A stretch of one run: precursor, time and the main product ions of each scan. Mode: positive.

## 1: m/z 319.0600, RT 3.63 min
strong (>30%): 139.040 151.042 153.020 163.077 167.037 179.035 193.052 227.005 245.048 291.094 300.897
medium (5-30%): 107.086 111.042 131.051 135.114 147.045 149.059 152.027 159.079 165.014 166.086 167.024 175.974 180.034 181.055 195.064 204.039 217.037 229.110 231.027 233.093 256.072 259.081 273.038 276.161 278.989

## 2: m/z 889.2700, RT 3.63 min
strong (>30%): 147.045 303.050 309.097
medium (5-30%): 129.054 279.091 291.087 304.054 310.099 441.139
weak (<5%): 71.052 85.029 115.040 147.066 148.049 165.057 225.074 261.079 293.100 311.091 311.112 455.161 587.205 611.139

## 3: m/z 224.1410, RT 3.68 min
strong (>30%): 121.066 165.055
medium (5-30%): 79.054 93.071 97.970 101.949 166.059
weak (<5%): 58.064 60.081 91.054 98.968 119.050 122.074 137.965 138.972 141.960 167.068 182.962

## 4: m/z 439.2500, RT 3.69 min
strong (>30%): 123.045 139.038 153.015 356.968 369.188 397.989
medium (5-30%): 201.046 271.133 273.075 316.807 319.020 319.038 399.204

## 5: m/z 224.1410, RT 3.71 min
strong (>30%): 93.071 165.056
medium (5-30%): 79.054 97.970 101.951 121.066 141.958 166.060 182.961
weak (<5%): 58.065 86.093 94.077 98.971 119.049 122.070 137.964 138.972 141.937 142.979

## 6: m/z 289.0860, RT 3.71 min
strong (>30%): 139.039
medium (5-30%): 140.044 147.043 163.039 179.070 205.048
weak (<5%): 81.069 83.054 123.048 123.116 135.122 145.103 151.042 161.056 163.150 164.043 165.058 169.048 177.055 206.053 207.070 208.957 219.175 231.073 247.062 249.045 271.054 273.071

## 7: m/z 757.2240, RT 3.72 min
strong (>30%): 147.045 303.050 309.098
medium (5-30%): 85.029 129.055 147.067 148.049 291.086 293.098 304.053 310.101 455.154
weak (<5%): 71.049 165.055 287.054 292.088 311.104 456.161

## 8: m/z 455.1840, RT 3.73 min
strong (>30%): 139.039 289.071
medium (5-30%): 121.102 140.042 147.045 151.039 163.039 231.100 287.128 290.072
weak (<5%): 85.028 93.069 129.056 149.096 153.019 167.105 179.068 205.050 259.133 271.058 287.056 291.080 301.068 384.068 385.073

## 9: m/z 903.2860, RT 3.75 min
strong (>30%): 147.045 287.055 309.097
medium (5-30%): 85.028 127.040 129.056 145.050 148.048 163.061 288.059 291.087 310.100 455.153
weak (<5%): 97.029 147.068 165.055 179.056 255.086 273.098 292.090 293.101 311.100 419.135 595.144

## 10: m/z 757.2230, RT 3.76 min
strong (>30%): 147.045 287.056 303.051 309.096
medium (5-30%): 85.028 123.045 129.057 147.069 148.049 153.018 165.056 291.088 292.088 299.097 310.102 455.101 455.152 467.099
weak (<5%): 139.041 177.056 285.081 288.054 293.078 301.039 304.051 305.052 317.090 438.090 439.225 450.109 479.101 483.157 559.122 579.175 589.108 611.132

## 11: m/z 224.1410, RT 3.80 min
strong (>30%): 93.070 165.055
medium (5-30%): 79.054 97.970 101.950 121.064 141.962 166.059
weak (<5%): 58.072 60.081 91.053 94.074 113.965 119.050 122.068 137.965 141.933

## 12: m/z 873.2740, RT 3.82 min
strong (>30%): 147.045 287.055 309.096
medium (5-30%): 85.029 129.053 147.069 148.048 165.056 279.088 288.059 291.088 310.099 441.139
weak (<5%): 71.051 115.041 225.074 261.078 293.105 442.141 455.153 595.141

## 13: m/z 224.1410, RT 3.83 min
strong (>30%): 121.066 165.056
medium (5-30%): 79.055 93.070 97.970 101.951 141.960 166.059
weak (<5%): 58.065 60.082 91.055 119.047 137.961 137.971 141.934 167.070 182.961

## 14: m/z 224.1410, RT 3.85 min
strong (>30%): 93.071 165.055
medium (5-30%): 79.055 97.968 101.951 121.065 141.959 166.057
weak (<5%): 58.068 60.080 122.068 137.964 138.969 182.963

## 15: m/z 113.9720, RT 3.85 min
strong (>30%): 58.065 59.077 72.938 74.937 75.009 75.026 77.038 77.045 96.899 110.032
medium (5-30%): 59.071 67.041 108.960

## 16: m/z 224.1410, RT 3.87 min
strong (>30%): 165.055
medium (5-30%): 79.054 93.071 97.970 101.950 121.065 141.958 163.073 166.058
weak (<5%): 58.066 60.080 94.075 119.050 122.069 137.965 138.973 141.936 182.960

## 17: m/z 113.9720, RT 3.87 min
strong (>30%): 69.069 72.081 72.935 77.038 91.004 91.054 91.997
medium (5-30%): 58.068 59.073 74.939 88.077 95.047

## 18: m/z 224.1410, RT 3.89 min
strong (>30%): 121.065 165.056
medium (5-30%): 79.055 93.070 97.970 101.952 119.049 141.960 163.072 166.059
weak (<5%): 58.066 60.080 91.054 99.969 137.965 141.933 142.979 164.076 182.964

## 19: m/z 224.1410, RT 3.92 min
strong (>30%): 93.070 121.065 165.055
medium (5-30%): 79.054 94.074 97.970 101.951 119.049 141.957 166.057
weak (<5%): 58.064 60.081 91.055 98.970 103.053 137.966 138.975 141.936 177.971 179.127 182.963

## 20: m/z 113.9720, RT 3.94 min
strong (>30%): 58.066 59.073 72.938 77.039
medium (5-30%): 55.056 66.042 73.044 81.000 81.994 89.039 96.075 97.069

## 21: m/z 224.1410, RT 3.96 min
strong (>30%): 93.071 165.055
medium (5-30%): 79.055 97.969 101.950 121.066 141.959 166.060
weak (<5%): 58.065 91.057 94.073 119.050 122.068 137.965 141.938 166.050 182.966

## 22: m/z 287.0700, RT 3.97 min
strong (>30%): 123.044 139.041 153.016 163.034
medium (5-30%): 98.979 109.031 109.103 140.039 147.039 147.049 163.048 165.056 168.922 170.999 171.994 185.131 186.970 187.111 191.033 201.128 203.031 205.052 205.937 206.889 227.080 230.999 231.023 246.058 247.139 248.000 249.046 269.088 270.096 271.060 273.083 282.124

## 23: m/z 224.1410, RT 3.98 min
strong (>30%): 93.071 165.055
medium (5-30%): 60.081 79.054 97.969 101.950 121.065 141.934 141.958 166.059
weak (<5%): 58.065 94.073 98.976 119.047 137.965 142.976 167.064 182.963

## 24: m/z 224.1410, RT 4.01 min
strong (>30%): 165.056
medium (5-30%): 79.055 93.071 97.969 101.950 121.065 141.958 166.060
weak (<5%): 58.066 94.074 119.050 137.966 142.977 182.961 183.965

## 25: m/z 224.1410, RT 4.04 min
strong (>30%): 93.070 165.055
medium (5-30%): 79.055 94.074 97.968 101.950 121.065 141.959 166.059
weak (<5%): 58.064 60.082 91.054 119.050 120.058 122.069 137.966 138.973 141.937 143.962 178.123

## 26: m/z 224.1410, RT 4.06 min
strong (>30%): 93.070 165.056
medium (5-30%): 79.054 97.969 101.952 121.066 141.958 166.059
weak (<5%): 58.065 60.081 91.054 94.074 119.049 122.069 137.963 138.971 182.962

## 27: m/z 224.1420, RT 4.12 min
strong (>30%): 93.070 165.055
medium (5-30%): 79.054 97.969 101.951 119.050 121.065 166.059
weak (<5%): 58.065 94.074 122.069 137.968 141.958 167.064 182.964

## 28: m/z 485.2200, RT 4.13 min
strong (>30%): 139.039 317.084
medium (5-30%): 123.041 147.047 151.070 163.040 165.086 235.139 287.955 289.065 303.085 311.061 318.091 439.150 468.080 469.300
weak (<5%): 110.070 140.040 155.027 181.055 181.963 257.192 268.181 269.074 278.937 287.054 313.128 359.755 383.937 386.942 420.212 445.209 447.050 467.109 468.114 470.174

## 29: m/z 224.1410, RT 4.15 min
strong (>30%): 93.071 121.065 165.056
medium (5-30%): 79.054 97.970 101.951 141.960 166.059
weak (<5%): 60.081 91.056 94.071 119.051 122.071 137.965 138.973 139.040 141.936 142.977 155.036 178.118

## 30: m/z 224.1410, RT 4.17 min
strong (>30%): 93.071 121.066 165.055
medium (5-30%): 60.082 79.054 97.971 101.950 119.051 141.961 166.059
weak (<5%): 91.055 94.075 103.055 113.965 122.070 137.965 138.975 142.978 167.062 182.964

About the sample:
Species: Camellia sinensis
Material: green tea
Project: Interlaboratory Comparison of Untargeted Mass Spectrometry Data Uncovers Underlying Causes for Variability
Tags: natural products, green tea, comparison
Accession: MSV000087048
